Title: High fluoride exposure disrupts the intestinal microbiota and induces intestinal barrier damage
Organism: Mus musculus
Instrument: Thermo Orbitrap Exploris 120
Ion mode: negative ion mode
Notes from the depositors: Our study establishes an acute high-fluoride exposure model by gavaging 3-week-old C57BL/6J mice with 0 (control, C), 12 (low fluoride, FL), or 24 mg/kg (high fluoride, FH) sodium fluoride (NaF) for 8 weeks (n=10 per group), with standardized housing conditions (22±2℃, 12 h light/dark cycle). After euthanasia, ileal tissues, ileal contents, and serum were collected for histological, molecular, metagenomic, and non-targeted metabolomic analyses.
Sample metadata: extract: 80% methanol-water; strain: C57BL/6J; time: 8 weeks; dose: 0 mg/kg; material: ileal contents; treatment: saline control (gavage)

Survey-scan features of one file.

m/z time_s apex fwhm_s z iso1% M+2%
189.1129 197 1.1e6 2 1 9 -
249.0335 197 6.5e5 2 - - -
128.0351 197 6.3e5 2 - - -
315.0956 197 5.6e5 2 1 21 -
290.1142 198 9.5e5 2 1 18 -
278.1063 198 6.9e5 3 - - -
387.1219 198 5.6e5 2 - - -
242.0488 198 3.4e6 4 1 10 5
226.0717 198 5.7e5 2 1 14 -
295.0963 198 5.1e5 3 1 14 -
316.1298 198 1.2e6 2 1 13 -
252.0874 198 9.2e5 2 1 14 -
138.0558 198 5.7e5 2 - - -
213.0765 198 5.5e5 2 1 14 -
182.0456 198 4.9e5 2 - - -
383.0910 199 8.2e5 3 1 18 -
258.0438 199 5.3e5 3 - - -
286.1768 199 3.9e6 3 1 14 -
289.0713 199 2.9e6 2 1 17 -
172.9911 199 2.2e6 7 1 8 -
260.1037 200 3.0e6 2 1 12 -
310.1768 200 1.5e6 2 1 14 -
201.0766 200 1.0e6 2 1 8 -
243.1710 200 8.8e5 2 1 14 -
342.1663 200 5.9e5 3 - - -
220.0646 200 4.8e5 2 - - -
427.2333 200 6.8e5 2 1 26 -
247.0278 200 6.1e5 4 - - -
87.0086 201 1.4e6 6 - - -
212.0925 201 9.3e5 2 1 12 -
248.0958 201 7.2e5 2 1 11 -
274.1292 201 6.6e5 2 1 11 -
293.1502 201 6.3e5 2 1 16 -
524.2721 201 9.8e5 3 1 32 -
137.0242 201 2.9e6 3 1 8 -
376.1507 201 5.0e5 2 1 19 -
242.0222 201 3.3e6 2 1 11 31
269.0411 201 2.7e6 2 1 12 -
258.1343 201 1.2e6 2 1 12 -
369.0278 201 1.1e6 4 1 21 -
413.0992 201 1.1e6 2 1 24 -
366.8867 201 8.0e5 3 1 11 92
272.0958 201 6.3e5 2 1 16 -
261.1270 202 5.3e5 2 - - -
245.0121 202 4.9e5 3 - - -
189.1129 202 2.7e6 2 1 9 -
422.1559 202 7.4e5 2 1 20 -
385.1066 202 1.8e6 3 1 18 4
316.1759 202 7.1e5 2 1 18 -
391.1367 202 7.0e5 2 1 28 -
587.2676 202 5.1e5 2 1 27 -
263.1397 203 7.9e5 2 1 14 -
275.0226 203 7.4e5 6 1 10 -
272.1135 203 1.2e6 4 1 13 -
242.9965 203 9.8e5 4 1 11 -
365.1961 203 5.2e5 2 1 22 -
252.1004 203 5.0e5 2 - - -
241.1190 203 1.7e6 2 1 12 -
530.2461 203 1.3e6 2 1 28 5
293.0982 203 9.5e5 2 - - -
197.8076 203 8.9e5 3 - - -
279.1192 203 7.1e5 2 - - -
461.2132 203 5.0e5 1 - - -
188.0925 204 8.2e5 2 - - -
195.8105 204 7.9e5 3 - - -
259.1183 204 3.7e6 2 1 12 -
89.0242 204 3.0e6 2 - - -
470.2614 204 6.0e5 2 1 25 -
294.1012 204 1.7e6 3 1 11 5
539.2490 204 8.0e5 2 1 35 -
187.0973 204 5.1e5 5 - - -
207.0693 205 6.3e5 3 1 11 -
487.2400 205 6.1e5 2 1 28 -
215.0922 205 9.2e5 4 1 10 -
402.1332 205 8.1e5 2 1 19 -
129.0555 205 3.7e6 5 1 6 -
300.1348 205 2.4e6 2 1 16 -
203.0921 205 2.4e6 2 1 9 -
270.0978 205 1.3e6 2 1 13 -
243.1709 205 1.1e6 3 1 17 -
273.0070 205 3.7e6 4 1 11 5
274.1114 205 5.0e5 2 1 21 17
421.1356 206 4.2e6 2 1 20 4
411.0743 206 1.1e6 3 1 20 -
411.1066 206 9.1e5 2 1 21 27
239.9968 206 8.9e5 4 1 14 -
375.1304 206 8.6e5 2 1 18 -
308.0981 206 1.1e6 2 - - -
271.0468 206 5.8e5 2 1 13 -
220.0610 206 5.2e5 2 1 11 -
304.0855 207 1.2e6 2 1 15 -
257.1026 207 5.5e5 5 1 13 -
261.1339 207 9.1e5 3 1 13 -
377.1236 207 7.3e5 2 1 21 -
388.1717 207 6.5e5 2 1 20 -
87.0086 207 1.3e6 3 - - -
255.0871 207 1.2e6 3 1 13 -
461.1659 207 9.9e5 2 1 25 -
261.0877 207 7.1e5 3 1 13 -
351.0681 207 1.4e6 2 1 14 8
485.2245 208 2.4e6 2 - - -
217.1078 208 1.3e6 2 1 13 -
333.1343 208 5.4e5 2 - - -
274.1291 208 3.5e6 2 1 13 -
260.1499 208 2.6e6 2 1 12 -
258.1342 208 1.8e6 2 1 13 -
404.1917 209 4.4e6 2 1 19 4
559.2250 209 1.2e6 2 1 27 -
241.1190 209 7.6e5 2 1 12 -
243.1710 209 1.6e6 2 1 13 -
253.0172 209 9.9e5 3 1 11 -
213.0765 209 1.2e6 2 1 12 -
286.1291 209 8.6e5 2 1 13 -
302.1506 209 7.7e5 2 1 21 -
319.1393 209 4.5e6 2 1 14 3
197.8076 209 1.3e6 4 - - -
387.1224 209 9.0e5 3 1 22 -
199.8047 209 6.4e5 4 - - -
321.1551 209 5.9e5 4 1 19 -
409.0590 209 4.9e5 4 1 22 -
222.0802 210 1.4e6 3 1 9 -
195.8105 210 9.9e5 4 - - -
187.8607 210 6.9e5 9 - - -
417.2346 210 5.1e5 2 1 19 -
511.1384 210 1.2e6 3 1 27 -
300.1350 210 6.6e5 3 - - -
383.0434 210 5.6e5 3 - - -
276.1270 210 5.6e5 2 - - -
239.0592 210 5.0e5 3 - - -
285.1703 211 9.8e5 2 1 19 -
289.0747 211 5.6e5 3 - - -
309.1007 211 1.2e6 6 1 14 -
351.1472 211 1.0e6 3 1 13 -
273.0909 211 9.4e5 2 1 13 -
228.1237 211 8.5e5 2 1 11 -
397.1858 211 5.5e5 2 1 23 -
278.1062 211 5.3e5 2 - - -
381.0752 211 4.3e6 3 1 17 4
89.0242 211 3.3e6 28 - - -
440.2507 211 1.5e6 2 1 22 -
300.1922 211 1.0e6 2 1 16 -
363.1440 211 6.4e5 2 1 26 -
708.1275 211 4.0e6 2 1 34 15
332.0802 211 1.8e6 3 1 15 4
437.1444 211 6.6e5 2 1 18 -
350.1265 211 5.9e5 5 1 13 -
580.2244 211 5.5e5 2 1 28 -
991.2435 212 1.6e6 2 1 57 23
447.1541 212 5.5e5 2 1 18 -
165.0190 212 2.1e6 15 1 9 -
203.0921 212 1.3e6 2 1 9 -
306.1011 212 9.4e5 3 1 16 9
241.1190 212 1.7e6 2 1 11 14
549.2183 212 8.6e5 2 1 25 -
216.1238 212 5.1e5 4 - - -
476.0795 213 9.9e5 3 1 21 13
633.1639 213 6.2e5 8 - - -
331.1181 213 2.2e6 2 1 20 -
75.0086 213 1.3e6 9 - - -
277.1553 213 7.3e5 2 1 20 -
365.0805 214 1.9e6 3 1 17 4
515.1919 214 7.1e5 3 1 33 -
222.0263 214 4.9e5 2 - - -
300.1924 214 1.1e6 2 - - -
287.0226 214 5.7e5 3 1 12 -
290.1062 214 5.0e5 3 1 17 -
196.0070 214 6.3e5 4 1 12 -
655.3299 214 5.1e5 2 1 31 -
259.1183 214 1.1e6 2 1 12 -
160.0401 214 7.7e5 2 - - -
363.1801 214 5.5e5 2 1 27 -
435.1406 215 8.8e5 2 1 24 -
365.1266 215 7.7e5 3 1 19 -
362.1269 215 7.2e5 2 1 18 -
308.1167 215 6.8e5 5 1 17 -
359.1928 215 6.0e5 2 1 30 -
287.1859 215 4.0e6 2 1 16 -
662.3206 215 5.8e5 3 1 31 12
418.2074 215 1.1e6 2 1 23 -
438.0969 215 1.0e6 3 1 23 -
242.1030 215 7.3e5 3 1 12 -
293.0629 216 3.0e6 3 1 11 8
323.0801 216 1.2e6 3 1 13 -
291.0650 216 6.1e5 3 - - -
411.2017 216 4.9e5 2 1 25 -
365.1961 216 2.8e6 2 1 24 -
393.1910 216 5.6e5 2 1 25 -
247.1182 216 8.5e5 2 1 13 -
216.0954 216 6.4e5 4 - - -
213.0765 217 3.3e6 2 1 11 -
277.1553 217 2.1e6 2 1 17 -
213.9635 217 8.1e5 9 1 9 13
186.1132 217 4.9e5 2 - - -
229.1441 217 9.1e5 2 1 14 -
316.1661 217 7.4e5 2 1 16 -
411.2382 217 5.2e5 3 1 25 -
663.1742 217 2.7e6 7 1 37 -
377.1960 217 9.4e5 4 1 29 -
337.6462 217 7.5e5 3 2 35 -
403.1535 217 5.6e5 2 1 17 -
375.1079 217 7.7e5 2 1 20 -
379.0958 217 6.0e5 3 1 18 -
681.1849 218 1.3e6 7 1 35 12
172.0976 218 6.1e5 2 - - -
228.1237 218 5.8e5 3 - - -
244.1186 218 6.5e5 3 - - -
395.0795 218 5.5e5 3 1 21 -
511.1381 218 8.5e5 3 1 27 -
190.0505 218 8.1e5 2 - - -
541.2650 218 6.3e5 2 1 27 -
125.0605 218 2.0e6 2 1 8 -
169.0503 218 1.0e6 2 1 11 -
127.0762 218 7.2e5 2 - - -
325.0745 218 6.7e5 3 1 21 -
192.0662 219 2.4e6 2 1 12 -
381.2273 219 1.8e6 3 1 22 -
409.0589 219 1.5e6 4 1 22 -
342.1912 219 1.2e6 2 1 15 -
275.1033 219 8.6e5 2 1 22 -
230.1029 219 6.6e5 2 - - -
481.2436 219 5.5e5 2 1 34 -
321.1452 219 8.6e5 2 1 17 -
285.1702 219 6.3e5 2 1 17 -
347.1339 219 6.0e5 2 1 12 -
516.2625 219 1.7e6 4 1 31 -
427.2329 219 1.5e6 3 1 25 -
280.1032 219 7.6e5 5 - - -
395.2065 220 1.6e6 2 1 23 -
237.0799 220 1.1e6 7 1 12 -
298.1112 220 6.4e5 2 1 25 -
617.2231 220 6.1e5 2 1 29 -
244.0042 220 5.1e5 10 2 24 -
318.1011 220 9.5e5 3 1 18 -
300.1268 220 8.6e5 2 1 18 -
131.0711 220 1.8e6 3 1 6 -
365.0803 220 1.4e6 3 1 19 -
859.2476 220 7.0e5 6 1 47 19
379.2116 220 1.1e6 3 1 32 -
296.9924 220 1.0e6 3 1 13 16
311.1395 220 7.7e5 2 1 23 -
254.1029 220 5.9e5 5 - - -
579.3758 220 5.6e5 2 1 39 -
261.1339 221 1.5e6 3 1 14 -
121.0292 221 1.3e6 2 - - -
112.9854 221 7.0e5 52 - - -
203.0016 221 1.2e6 4 1 8 -
378.1583 221 2.2e6 3 1 18 4
215.0921 221 1.6e6 3 1 10 -
172.0975 221 1.2e6 2 1 13 -
285.1340 221 5.1e5 3 - - -
513.1553 222 9.4e5 3 1 31 -
392.1375 222 8.7e5 3 1 19 -
241.1077 222 4.0e6 2 1 12 -
320.1167 222 1.8e6 3 1 18 -
240.1237 222 1.3e6 4 1 12 -
228.1237 222 1.0e6 2 1 13 -
343.1180 222 4.8e5 2 - - -
214.1081 222 2.0e6 2 1 10 -
361.2223 222 1.1e6 3 1 19 -
349.1495 222 1.6e6 2 - - -
511.2839 222 1.0e6 4 - - -
207.0693 222 8.3e5 4 1 11 -
287.1495 223 8.2e5 6 1 14 -
305.1346 223 5.2e5 4 - - -
369.0642 223 1.2e6 4 1 15 -
391.1616 223 6.2e5 2 - - -
511.1482 223 7.2e5 3 - - -
306.1375 223 5.1e5 3 - - -
527.2852 224 5.5e5 2 1 36 -
229.1077 224 2.8e6 2 1 10 -
197.8075 224 2.6e6 19 - - -
195.8105 224 2.0e6 19 - - -
202.1081 224 2.8e6 2 1 11 -
413.1235 225 1.0e6 3 1 20 17
425.2172 225 8.7e5 2 1 24 -
262.1112 225 7.7e5 3 - - -
567.2257 225 5.8e5 2 1 40 -
231.0771 225 3.3e6 2 1 14 -
389.1233 225 9.9e5 3 1 26 -
301.0711 225 8.1e5 2 - - -
362.1634 225 7.4e5 7 1 21 -
163.0397 225 6.9e5 5 1 14 -
256.1185 225 2.9e6 3 1 14 -
530.3200 226 9.3e5 2 - - -
333.6395 226 8.0e5 7 - - -
273.1702 226 7.5e5 3 1 19 -
248.0051 226 6.6e5 3 - - -
317.1145 226 5.9e5 2 1 23 -
367.0849 226 6.7e5 3 - - -
661.1579 226 6.6e5 5 1 45 -
323.1606 226 6.0e5 2 - - -
377.1959 226 5.2e5 5 1 32 -
598.2652 226 5.1e5 3 1 53 -
405.1218 226 8.2e5 2 1 24 -
889.2575 226 6.4e5 6 - - -
513.1756 226 5.6e5 2 - - -
498.2524 226 2.9e6 3 1 32 -
171.1023 226 1.5e6 2 - - -
365.1959 226 1.3e6 2 1 23 -
530.2247 226 1.0e6 3 - - -
280.1032 226 9.2e5 2 - - -
523.1480 226 8.7e5 3 1 32 -
341.9720 226 7.3e5 2 - - -
285.1701 226 5.5e5 2 - - -
301.1649 227 1.5e6 2 - - -
75.0086 227 1.5e6 15 - - -
278.1062 227 8.7e5 3 - - -
215.1284 227 6.1e5 2 - - -
300.1446 227 1.0e6 3 - - -
718.3834 227 2.9e6 2 1 41 -
322.1320 227 7.8e5 3 - - -
716.3668 227 6.4e5 1 1 41 -
329.1024 227 1.2e6 2 - - -
251.0589 227 8.5e5 3 - - -
347.1157 227 8.3e5 4 - - -
830.3771 227 7.1e5 2 - - -
411.2383 227 4.9e5 3 - - -
447.0916 228 2.5e6 2 1 20 -
125.0682 228 1.7e6 3 - - -
743.4140 228 1.5e6 2 1 54 -
332.1167 228 1.1e6 5 - - -
346.1323 228 5.4e5 3 - - -
688.2816 228 5.4e5 1 - - -
646.1971 228 5.2e5 4 - - -
125.0650 228 5.0e5 3 - - -
948.3676 228 1.1e6 2 1 64 -
397.2227 228 9.6e5 3 - - -
757.3936 228 7.7e5 2 - - -
884.4016 228 1.4e6 2 1 42 -
568.2554 228 1.3e6 4 1 41 -
297.0102 228 6.9e5 4 - - -
363.1799 228 6.9e5 2 - - -
423.1681 228 6.0e5 3 - - -
360.1115 228 5.3e5 3 - - -
336.1481 228 5.1e5 3 - - -
351.2167 229 1.6e6 2 1 23 -
206.0818 229 1.3e6 2 - - -
711.3600 229 6.1e5 2 - - -
390.1577 229 6.4e5 2 - - -
497.1115 229 4.9e5 3 - - -
525.2709 229 1.5e6 2 1 35 -
517.2838 229 1.3e6 3 - - -
485.2206 229 6.4e5 3 - - -
410.1669 229 5.1e5 3 - - -
674.3204 229 1.2e6 4 1 41 -
525.3022 229 8.4e5 19 - - -
289.1650 229 6.6e5 2 - - -
165.0553 230 7.1e5 2 - - -
500.5627 230 5.9e5 2 - - -
273.1701 230 5.0e5 2 - - -
335.1163 230 3.4e6 3 1 15 -
236.0923 230 1.6e6 2 - - -
228.1237 230 1.1e6 2 - - -
172.0975 230 5.9e5 2 - - -
349.2009 230 1.9e6 2 1 21 -
525.1637 230 1.9e6 4 - - -
395.2066 230 1.4e6 2 - - -
211.0607 230 1.0e6 2 - - -
259.1182 230 7.0e5 3 - - -
352.1250 230 5.1e5 3 - - -
258.1341 231 2.9e6 2 1 13 -
327.0867 231 1.7e6 2 - - -
287.1493 231 9.2e5 4 - - -
240.1235 231 8.3e5 4 - - -
388.1790 231 6.9e5 6 - - -
615.2781 231 5.0e5 4 - - -
393.0639 231 3.9e6 3 1 20 -
521.3590 231 2.8e6 2 1 34 -
527.1551 231 1.1e6 3 - - -
543.1869 231 6.2e5 2 - - -
317.1140 231 5.4e5 1 - - -
374.1268 231 1.1e6 5 - - -
544.3394 231 8.2e5 2 1 43 -
374.1631 231 5.4e5 7 - - -
231.1233 231 2.4e6 2 1 10 -
546.2727 231 1.7e6 6 - - -
199.8046 231 1.1e6 19 - - -
343.6461 231 8.7e5 4 - - -
530.5882 231 6.4e5 1 - - -
303.6061 231 5.8e5 4 - - -
507.2585 232 2.5e6 2 1 27 -
688.2997 232 7.5e5 4 1 52 -
381.1004 232 1.3e6 3 - - -
132.5709 232 1.3e6 3 - - -
345.2275 232 8.6e5 3 - - -
254.1392 232 7.8e5 3 - - -
245.0928 232 6.4e5 2 - - -
598.2651 232 1.3e6 5 1 43 -
297.6142 232 9.2e5 6 - - -
343.1386 232 6.6e5 2 - - -
287.6112 232 5.5e5 6 - - -
513.2349 233 1.9e6 2 - - -
379.2118 233 1.8e6 3 1 23 -
439.2695 233 1.1e6 3 - - -
197.0814 233 8.9e5 3 - - -
646.3254 233 6.6e5 4 - - -
841.2375 233 5.2e5 5 - - -
535.3736 233 3.5e6 2 1 32 -
349.1316 233 2.7e6 3 1 18 -
315.1232 233 2.5e6 2 1 21 -
